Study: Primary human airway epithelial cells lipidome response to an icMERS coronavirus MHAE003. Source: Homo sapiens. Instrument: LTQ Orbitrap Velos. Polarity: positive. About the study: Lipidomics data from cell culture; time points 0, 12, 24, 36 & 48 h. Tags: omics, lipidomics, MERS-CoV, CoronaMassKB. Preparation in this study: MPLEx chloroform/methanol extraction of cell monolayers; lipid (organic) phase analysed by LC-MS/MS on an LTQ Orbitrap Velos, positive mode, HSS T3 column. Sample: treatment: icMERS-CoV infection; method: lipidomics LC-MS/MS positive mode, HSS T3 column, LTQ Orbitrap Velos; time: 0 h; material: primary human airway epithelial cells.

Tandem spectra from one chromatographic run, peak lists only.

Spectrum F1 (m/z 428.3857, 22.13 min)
BEGIN PEAKS
123.1262=49
234.2956=67
267.3029=120
316.3732=130
319.0925=527
335.2935=57
341.1644=506
342.3226=73
343.3634=108
344.3089=55
358.3007=59
364.4473=117
366.4388=57
368.2196=265
371.4424=62
381.6700=64
383.4638=999
386.3855=66
392.4672=47
398.4688=53
400.3379=50
420.1298=46
END PEAKS

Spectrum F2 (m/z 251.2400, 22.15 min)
BEGIN PEAKS
71.1039=22
97.0841=38
109.1356=84
113.1295=22
125.1435=48
137.1681=92
139.1609=47
149.1792=76
151.1984=24
153.1352=24
163.1669=47
167.1810=250
175.1318=18
180.2119=15
181.1804=26
191.2019=46
194.2388=49
205.2298=19
207.2337=51
215.2623=15
233.2959=999
234.1872=61
END PEAKS

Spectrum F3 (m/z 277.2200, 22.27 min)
BEGIN PEAKS
123.9958=20
134.1200=20
135.1762=702
136.0160=26
149.1591=440
151.1640=514
151.8274=59
155.8913=24
161.1912=85
165.1915=999
165.9749=51
175.1799=362
176.0905=36
179.0763=123
191.1828=313
207.2654=148
208.2007=29
218.2333=60
222.2225=55
END PEAKS

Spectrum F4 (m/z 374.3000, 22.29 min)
BEGIN PEAKS
192.2090=220
245.1391=238
286.2237=361
289.3509=228
304.2321=182
311.3539=259
314.3242=149
316.3016=227
318.3414=326
328.2085=230
329.3754=970
332.3835=255
357.3918=999
358.3691=116
END PEAKS

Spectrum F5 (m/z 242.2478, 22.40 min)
BEGIN PEAKS
88.1087=34
121.9705=267
129.1623=175
140.1855=114
150.0712=85
152.9481=26
168.1240=83
178.8184=120
183.2070=373
187.2025=51
201.8462=36
209.1162=48
225.2863=999
226.1683=261
END PEAKS

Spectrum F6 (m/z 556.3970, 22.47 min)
BEGIN PEAKS
104.1072=999
124.9999=14
184.0733=213
556.3972=440
END PEAKS

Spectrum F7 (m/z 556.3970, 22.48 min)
BEGIN PEAKS
184.1829=113
297.3220=98
371.3799=212
427.4711=82
455.4519=72
470.5684=94
472.5138=89
479.4350=117
480.5449=75
483.4246=55
493.6018=206
496.4442=83
497.5151=262
498.4492=369
510.5249=59
511.5858=141
513.5154=152
521.6122=82
537.5122=107
538.5342=591
539.5698=999
547.7371=107
END PEAKS

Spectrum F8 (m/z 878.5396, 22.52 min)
BEGIN PEAKS
441.4789=111
520.6494=109
564.2836=109
566.4679=119
593.6454=114
678.8121=104
679.6965=173
693.9164=91
741.7510=124
747.2030=85
777.5645=89
792.6520=115
793.7560=171
806.9464=97
815.6427=108
817.5382=196
818.7808=203
819.8115=104
820.6807=147
846.3845=124
860.9097=549
861.8446=999
END PEAKS

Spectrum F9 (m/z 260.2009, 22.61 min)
BEGIN PEAKS
97.1319=51
105.0664=35
137.1796=42
143.1774=70
147.9230=137
161.1729=86
164.1187=27
169.1715=151
187.1084=44
188.1243=99
200.2400=339
201.1503=121
203.0605=626
204.0594=711
207.1066=53
214.2213=157
215.2003=165
224.9504=107
225.9668=67
234.2760=93
243.2868=999
245.2450=76
END PEAKS

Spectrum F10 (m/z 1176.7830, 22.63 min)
BEGIN PEAKS
99.0440=48
109.1011=12
111.0442=29
113.0600=12
129.0545=13
131.0703=13
133.0858=101
155.0702=29
171.1377=369
177.1117=14
199.1689=24
227.2001=336
309.2784=999
335.2948=10
353.3053=14
396.6577=10
END PEAKS

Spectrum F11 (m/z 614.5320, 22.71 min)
BEGIN PEAKS
140.0856=24
357.2259=20
359.2160=16
363.4455=18
415.3778=68
460.5450=79
475.5180=999
476.3760=33
501.6069=55
502.5524=813
503.5433=28
529.5426=17
542.7289=14
551.6304=15
556.5016=14
569.5256=11
579.5551=11
596.5242=53
597.5948=95
599.7045=20
605.8979=12
END PEAKS

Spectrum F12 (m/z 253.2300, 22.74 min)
BEGIN PEAKS
111.0464=23
127.1530=10
139.1861=129
141.1651=71
154.1831=81
156.2047=26
180.2309=329
181.2198=562
181.9943=27
183.1875=33
193.2365=39
195.0573=129
196.2326=587
211.0970=64
235.2858=999
236.2675=343
236.9752=14
END PEAKS

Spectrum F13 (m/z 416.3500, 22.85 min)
BEGIN PEAKS
150.9711=57
167.0798=43
171.2109=80
177.1212=385
195.2334=79
207.1893=46
215.1166=75
257.1441=58
277.3418=78
331.3265=44
339.4130=94
356.3560=106
357.3749=111
358.7290=150
360.4124=129
361.3198=223
372.3284=80
380.4540=83
388.4398=65
397.6878=268
398.4884=999
399.3982=758
END PEAKS

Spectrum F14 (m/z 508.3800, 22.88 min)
BEGIN PEAKS
104.1274=632
240.2859=34
241.2285=46
269.2514=27
367.4497=197
368.2284=23
395.4727=22
396.4785=30
406.3793=573
421.3678=256
424.2881=24
431.4157=25
445.3379=36
446.2104=42
447.5268=32
450.5099=64
451.7417=36
452.4941=29
478.4462=24
490.5591=571
491.5101=999
492.5443=31
END PEAKS

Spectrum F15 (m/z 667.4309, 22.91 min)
BEGIN PEAKS
419.4868=94
467.6669=105
476.5720=234
482.5839=162
517.6140=766
555.6461=119
576.6844=97
585.7358=126
591.7895=140
604.6780=181
607.7884=254
609.6351=999
610.8267=142
611.5789=128
618.2949=210
622.7454=116
631.7040=215
632.7064=269
649.0777=117
649.8000=905
650.6526=268
659.2135=174
END PEAKS

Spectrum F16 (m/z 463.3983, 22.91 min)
BEGIN PEAKS
98.0970=8
109.1012=8
123.1168=9
140.1068=24
149.0595=6
193.1589=5
197.1507=72
217.0858=16
237.1810=6
279.2288=10
309.2759=169
351.2740=445
391.3547=18
405.3335=44
419.2473=20
420.2549=22
463.4022=999
END PEAKS

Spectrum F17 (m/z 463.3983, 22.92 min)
BEGIN PEAKS
197.1875=24
217.1743=30
310.3710=24
337.3445=14
351.3897=999
352.3534=23
379.4175=21
400.3640=14
401.4576=20
402.4478=32
403.4334=31
405.4494=141
406.4291=22
407.4464=20
417.4292=30
418.5105=88
419.4693=40
420.4563=46
427.5263=24
431.4990=16
445.4957=277
446.3450=173
END PEAKS

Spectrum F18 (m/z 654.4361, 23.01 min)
BEGIN PEAKS
285.1969=246
309.2819=96
341.3187=999
479.4294=26
480.4750=21
553.4389=510
569.4091=60
578.7689=17
593.5585=33
594.6347=32
595.6701=38
596.6493=60
598.4673=31
607.6306=17
609.4708=609
610.4572=21
619.6418=20
622.7910=30
636.3163=136
637.5583=58
645.1552=27
645.8060=18
END PEAKS

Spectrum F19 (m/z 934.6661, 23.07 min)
BEGIN PEAKS
284.3558=27
327.3951=23
397.4678=11
415.4990=60
441.4860=12
459.4809=17
485.5673=13
529.5010=10
635.5877=32
829.9767=15
873.9104=22
916.2213=21
917.2498=145
917.9384=999
918.7261=34
END PEAKS

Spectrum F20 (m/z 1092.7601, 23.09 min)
BEGIN PEAKS
265.2844=10
310.3065=32
335.4008=41
441.4516=88
485.4853=46
529.6003=25
573.5334=21
617.6550=28
661.6832=20
705.7896=17
749.8358=11
767.7943=34
837.9071=11
943.8541=15
987.9735=25
1032.0873=39
1057.9711=14
1075.3184=140
1076.0388=999
1076.8895=15
END PEAKS

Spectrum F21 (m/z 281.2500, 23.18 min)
BEGIN PEAKS
99.1166=100
121.1632=153
127.1296=230
135.1035=168
135.8941=108
137.0951=649
139.0360=181
142.1785=105
151.1913=999
153.1982=355
155.1689=523
161.1876=145
167.1905=300
177.2123=271
183.2074=882
184.1941=203
211.2052=639
253.2868=106
END PEAKS

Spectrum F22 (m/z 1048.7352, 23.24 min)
BEGIN PEAKS
265.2213=10
273.2587=10
309.3067=498
309.9591=35
335.3788=45
351.3828=11
353.3427=77
397.3593=23
441.3570=72
485.4156=27
529.4629=24
573.6379=15
617.5842=17
661.6113=12
723.6211=36
899.8702=13
943.8700=14
987.8811=36
1030.6470=31
1031.9467=999
1032.9150=17
END PEAKS

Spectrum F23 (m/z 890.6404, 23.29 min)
BEGIN PEAKS
283.3246=566
284.0378=38
309.3223=13
327.2999=30
353.2805=13
371.4504=11
415.4123=57
459.4407=16
485.4994=11
591.5397=22
635.6464=10
785.7631=15
803.8428=20
829.7820=24
872.0847=11
873.2355=118
873.8447=999
874.6904=28
END PEAKS

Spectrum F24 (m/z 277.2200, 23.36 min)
BEGIN PEAKS
69.0948=32
123.1157=14
135.1305=62
137.1486=37
149.0915=73
151.1747=42
163.1360=182
165.1534=37
175.1822=999
177.0877=23
189.1800=22
203.2115=25
221.2206=26
259.2773=265
260.2281=19
END PEAKS

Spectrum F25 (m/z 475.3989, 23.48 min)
BEGIN PEAKS
140.1072=51
208.1434=6
209.1510=227
210.1550=19
235.1667=13
249.1825=9
289.2143=9
291.2298=39
292.1884=8
292.2329=7
321.2765=317
322.2798=62
347.2927=16
348.2511=14
363.2745=544
364.2780=130
401.3395=8
403.3548=66
404.3539=21
460.3768=85
461.3796=29
475.3995=999
END PEAKS

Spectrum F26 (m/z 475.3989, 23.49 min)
BEGIN PEAKS
235.2936=12
323.1465=25
364.3929=999
365.0106=95
419.5069=30
461.5383=333
462.1503=17
END PEAKS

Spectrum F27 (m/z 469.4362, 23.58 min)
BEGIN PEAKS
123.1320=41
149.1868=42
217.1775=48
247.2946=52
343.3412=51
381.4426=61
385.2959=97
393.3434=91
395.4304=62
397.8055=136
409.4069=160
410.4453=42
411.4884=132
413.3579=122
422.6908=42
423.4929=82
424.4939=180
427.4721=101
433.4558=166
451.3613=999
452.4759=440
461.6745=43
END PEAKS

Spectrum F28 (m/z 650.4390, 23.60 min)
BEGIN PEAKS
149.1536=19
160.1811=14
184.1248=999
184.8906=45
307.3444=104
491.4730=26
496.7647=38
508.6213=21
509.5475=28
538.5906=60
565.7682=21
587.7231=33
589.4048=77
590.4926=26
592.5550=43
594.8355=13
605.6554=18
618.7820=14
631.7596=14
632.7110=120
633.6497=431
635.6307=30
END PEAKS

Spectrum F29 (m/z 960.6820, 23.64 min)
BEGIN PEAKS
335.3416=37
353.3942=76
397.3534=24
441.3891=65
485.3739=32
529.5477=16
573.6603=11
617.6989=11
635.5726=27
855.8225=18
899.8192=29
943.0747=113
943.9260=999
944.6163=31
END PEAKS

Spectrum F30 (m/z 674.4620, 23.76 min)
BEGIN PEAKS
527.4636=39
545.4095=584
561.6660=19
562.6545=28
576.6378=24
583.5504=118
589.4182=27
600.2668=50
601.4554=999
602.2685=49
611.6699=27
613.2730=25
614.6646=21
615.6915=20
616.6286=48
629.7020=16
639.6060=261
655.5106=29
656.9489=301
657.6245=601
658.3581=31
665.8705=97
END PEAKS

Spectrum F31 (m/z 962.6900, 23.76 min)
BEGIN PEAKS
90.0627=27
103.0386=24
109.1015=24
133.0860=208
134.0890=67
177.1103=31
178.1124=21
263.2709=25
283.2628=56
309.2789=985
310.2820=999
311.2858=338
361.2938=23
439.7343=20
509.2607=24
528.2214=22
584.4281=29
588.9937=24
597.9487=24
630.8387=24
885.5380=24
889.1374=21
END PEAKS

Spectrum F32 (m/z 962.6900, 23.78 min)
BEGIN PEAKS
309.3853=409
310.3859=342
336.4175=25
354.4145=38
355.3979=17
397.4639=23
442.5097=44
485.4932=20
486.5178=25
574.6952=18
635.6632=13
636.6658=20
637.6610=14
857.0400=19
857.9611=15
901.0660=20
901.9091=18
926.6149=13
944.0499=94
944.9543=999
945.9265=867
946.9755=17
END PEAKS

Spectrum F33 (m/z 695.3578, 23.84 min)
BEGIN PEAKS
551.6254=95
571.7216=247
580.7871=137
592.2656=84
594.7255=341
597.8289=264
603.3728=111
623.8925=87
631.7112=158
632.7285=206
633.6859=106
635.6777=161
638.5399=109
639.6135=91
649.8539=135
650.7195=169
655.2839=89
659.4420=129
660.6324=131
677.6099=669
678.7460=999
687.2099=313
END PEAKS

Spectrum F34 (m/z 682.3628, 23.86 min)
BEGIN PEAKS
147.1165=16
239.0465=16
295.1092=13
337.0236=92
393.0861=178
469.1174=48
525.1798=389
581.2418=999
637.3041=151
END PEAKS

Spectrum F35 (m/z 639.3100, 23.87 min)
BEGIN PEAKS
219.1729=12
337.0230=22
338.0259=30
339.0276=22
393.0851=37
394.0898=68
395.0905=53
469.1152=10
470.1196=20
471.1212=25
525.1808=17
526.1829=121
527.1857=298
581.2468=11
582.2459=211
583.2487=999
639.3109=163
END PEAKS

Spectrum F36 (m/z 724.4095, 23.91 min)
BEGIN PEAKS
465.2219=242
511.8031=325
599.8193=228
607.6284=406
625.8214=576
626.9077=232
629.5859=237
630.9491=202
637.7913=468
638.6572=270
661.7217=325
663.6853=251
664.6099=251
666.8522=484
672.0166=242
675.7954=243
681.7581=215
688.7830=378
705.9434=518
706.8046=977
707.7719=999
714.9279=209
END PEAKS

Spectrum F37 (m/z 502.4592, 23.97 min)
BEGIN PEAKS
140.1685=806
329.2525=56
364.3653=185
391.1441=999
392.0519=71
439.5156=60
467.3976=88
485.5113=319
END PEAKS

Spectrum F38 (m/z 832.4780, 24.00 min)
BEGIN PEAKS
195.0958=100
196.2270=222
281.1461=165
355.2080=999
429.3109=89
503.3187=204
648.0060=87
659.5342=280
696.0840=95
714.7551=72
720.7777=98
729.4508=73
745.6669=632
747.8492=201
770.5618=89
773.6453=114
774.6689=103
788.7495=90
792.0885=120
799.7823=80
814.8085=378
815.7341=297
END PEAKS

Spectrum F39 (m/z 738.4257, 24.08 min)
BEGIN PEAKS
227.2461=65
576.5778=158
637.4860=206
638.6633=297
639.5900=727
640.6799=97
648.6283=79
655.2051=77
659.4850=108
660.4495=86
678.3735=126
680.6294=87
681.5195=97
692.8003=106
693.7444=999
694.7157=146
695.6923=95
703.8281=85
715.7299=81
720.1332=240
720.9161=444
721.8375=370
END PEAKS

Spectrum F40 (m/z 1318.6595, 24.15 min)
BEGIN PEAKS
467.5465=246
484.2821=160
488.2492=272
608.5020=204
681.0985=269
682.5559=999
852.9899=168
889.8470=301
983.7906=229
1049.7797=245
1075.0581=173
1100.7157=258
1232.0641=234
1233.4840=189
1255.8833=243
1258.7712=531
1262.1509=288
1266.9147=271
1276.2233=373
1282.6907=470
1301.0542=368
1301.9436=423
END PEAKS

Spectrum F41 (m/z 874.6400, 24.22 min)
BEGIN PEAKS
90.0631=29
95.0854=39
96.0894=11
97.1013=12
109.1014=21
117.0911=10
121.1014=19
133.0859=146
134.0893=34
135.1165=15
283.2634=16
309.2788=999
310.2820=967
311.2851=430
525.1560=18
END PEAKS

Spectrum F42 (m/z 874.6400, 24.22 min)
BEGIN PEAKS
311.3878=113
442.5309=25
487.5044=10
548.5436=11
549.6013=10
689.8711=49
769.8790=11
813.8774=18
855.9281=11
857.0095=186
857.8873=999
858.8726=14
END PEAKS

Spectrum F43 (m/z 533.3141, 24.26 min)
BEGIN PEAKS
95.0856=149
106.9032=176
111.0843=125
292.8020=115
296.8997=159
316.1204=163
356.8077=133
371.2282=140
378.3024=418
391.3083=168
392.3239=813
409.1458=159
419.2980=324
420.3047=999
421.3078=242
523.6349=131
525.1624=365
END PEAKS

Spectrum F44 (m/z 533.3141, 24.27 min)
BEGIN PEAKS
295.3503=24
335.3780=24
363.4444=30
376.0696=24
393.2297=31
394.3543=27
419.4752=367
420.4722=999
421.4364=255
457.4080=27
473.5743=106
475.5634=91
476.8629=81
487.7040=40
488.5631=64
497.5795=84
498.5327=35
501.4945=51
514.7029=101
515.5707=405
516.5566=85
524.7823=26
END PEAKS

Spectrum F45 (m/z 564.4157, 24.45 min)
BEGIN PEAKS
424.4520=19
462.5476=21
480.5169=999
481.4307=34
508.5178=425
546.5995=42
547.6085=13
END PEAKS

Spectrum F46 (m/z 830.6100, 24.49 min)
BEGIN PEAKS
309.3503=194
310.3528=212
311.3501=104
353.4040=13
354.4158=12
355.3706=14
441.4618=16
442.4982=17
443.4427=14
725.7828=12
769.7784=22
811.9954=15
813.0203=103
813.8312=999
END PEAKS

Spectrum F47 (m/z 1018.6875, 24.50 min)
BEGIN PEAKS
95.0855=12
103.0390=582
117.0909=11
133.0860=24
147.0651=38
199.1327=12
213.1482=38
255.2316=103
309.2787=999
353.3052=16
END PEAKS

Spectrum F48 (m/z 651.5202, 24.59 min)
BEGIN PEAKS
95.0851=20
104.1065=38
131.0477=17
133.0856=37
164.8440=18
168.9313=15
169.1185=16
184.0731=512
185.0772=76
223.2425=16
226.0434=16
283.0145=20
303.3581=16
311.2944=51
396.2954=19
424.2952=64
480.3573=516
508.3517=211
564.4152=999
599.6400=17
651.5282=31
END PEAKS

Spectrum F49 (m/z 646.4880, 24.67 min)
BEGIN PEAKS
380.4106=13
422.4717=40
429.4740=17
475.5826=128
487.5358=19
492.5323=83
534.5340=999
535.1721=43
541.6251=116
574.6563=33
588.5621=15
599.6760=234
628.7264=26
629.7361=11
631.6527=261
637.5067=12
END PEAKS

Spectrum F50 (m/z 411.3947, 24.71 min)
BEGIN PEAKS
167.1647=40
183.1689=30
217.1671=43
253.2809=36
271.2798=32
279.2698=29
281.2838=46
287.3422=31
294.8759=29
299.3667=70
308.2514=39
327.3386=44
337.4081=84
351.2728=213
353.3788=67
355.3590=169
363.4344=38
366.4260=94
369.2463=134
379.4173=99
393.4083=999
394.4381=141
END PEAKS

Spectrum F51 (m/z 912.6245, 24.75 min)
BEGIN PEAKS
215.2188=13
227.2189=999
227.8894=52
271.3230=23
303.3196=23
309.3724=164
310.3442=26
347.3464=13
359.4133=24
431.4260=42
475.5081=43
487.4644=50
513.5508=11
531.5677=33
669.6161=16
725.8038=18
825.8690=15
827.6624=18
893.9229=15
895.1821=94
895.8622=623
896.6709=11
END PEAKS

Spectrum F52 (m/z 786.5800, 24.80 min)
BEGIN PEAKS
90.0628=19
102.8870=11
112.0590=11
117.0548=38
125.0001=13
133.0858=117
134.0895=31
135.0906=10
177.1126=17
184.0732=999
207.9988=18
283.2631=125
309.2788=594
310.2819=609
311.2853=310
337.0780=11
354.3044=18
357.0136=10
579.1262=10
END PEAKS

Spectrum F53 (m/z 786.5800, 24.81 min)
BEGIN PEAKS
184.1489=48
311.3883=101
441.3813=14
442.5126=20
546.6462=11
601.7503=14
725.7952=14
767.6311=18
768.8226=601
769.8145=999
END PEAKS

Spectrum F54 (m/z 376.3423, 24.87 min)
BEGIN PEAKS
83.0934=129
97.1128=38
107.1265=12
111.1323=53
113.1067=307
131.1235=999
135.1467=14
137.1742=18
141.1618=21
163.2113=21
177.1863=22
250.2755=11
278.3363=13
293.3357=40
302.3736=69
319.3843=24
331.3674=105
340.4017=25
358.4353=170
359.3905=56
END PEAKS

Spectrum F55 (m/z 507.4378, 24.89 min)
BEGIN PEAKS
283.2851=296
284.2469=11
395.4339=999
396.3407=25
447.4586=39
448.4396=23
449.5478=17
471.4637=14
489.5519=72
490.5184=27
507.4318=384
END PEAKS

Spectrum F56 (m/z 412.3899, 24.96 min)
BEGIN PEAKS
135.1000=25
137.1837=25
149.1555=26
156.9926=23
231.2583=50
249.2924=21
254.2541=31
265.3331=35
269.2076=107
287.2471=93
299.3531=34
307.3555=23
325.3341=52
328.8725=35
353.4069=111
355.3712=109
357.4210=309
365.4206=52
367.3683=355
378.4590=60
395.4840=999
396.4455=104
END PEAKS

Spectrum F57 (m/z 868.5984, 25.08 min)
BEGIN PEAKS
199.1986=45
208.0644=14
227.2479=999
227.8815=102
271.3212=15
303.2794=25
309.3709=116
310.3147=14
359.3169=31
431.4345=44
475.5102=33
487.5450=50
519.5586=17
531.6235=28
625.6652=16
661.9547=17
683.8958=41
781.8745=29
783.7268=27
850.9534=48
851.8243=654
852.8010=12
END PEAKS

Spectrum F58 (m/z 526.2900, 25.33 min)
BEGIN PEAKS
104.1071=30
105.1104=10
124.9375=39
167.9797=310
184.0732=62
185.0770=19
185.9903=56
465.2353=999
483.2454=56
526.2877=157
END PEAKS

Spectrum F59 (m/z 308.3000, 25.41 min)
BEGIN PEAKS
69.1015=305
97.0982=779
147.1114=308
150.1064=252
152.1121=492
161.1597=299
180.2294=533
181.1810=114
182.2003=839
193.2403=91
206.2395=999
209.1634=160
210.2544=118
220.2802=965
221.0010=105
224.2658=130
264.0644=81
289.2384=285
291.3604=143
END PEAKS

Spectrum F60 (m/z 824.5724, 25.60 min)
BEGIN PEAKS
171.1549=375
171.7959=46
199.1872=72
243.2495=16
303.3468=28
359.4012=36
431.3842=79
443.5150=18
475.5354=61
487.5028=113
526.5807=15
531.5430=53
581.5065=18
625.6519=18
637.7133=20
681.7742=15
739.4946=26
765.8477=25
805.6398=16
806.8718=159
807.7841=999
808.8105=16
END PEAKS
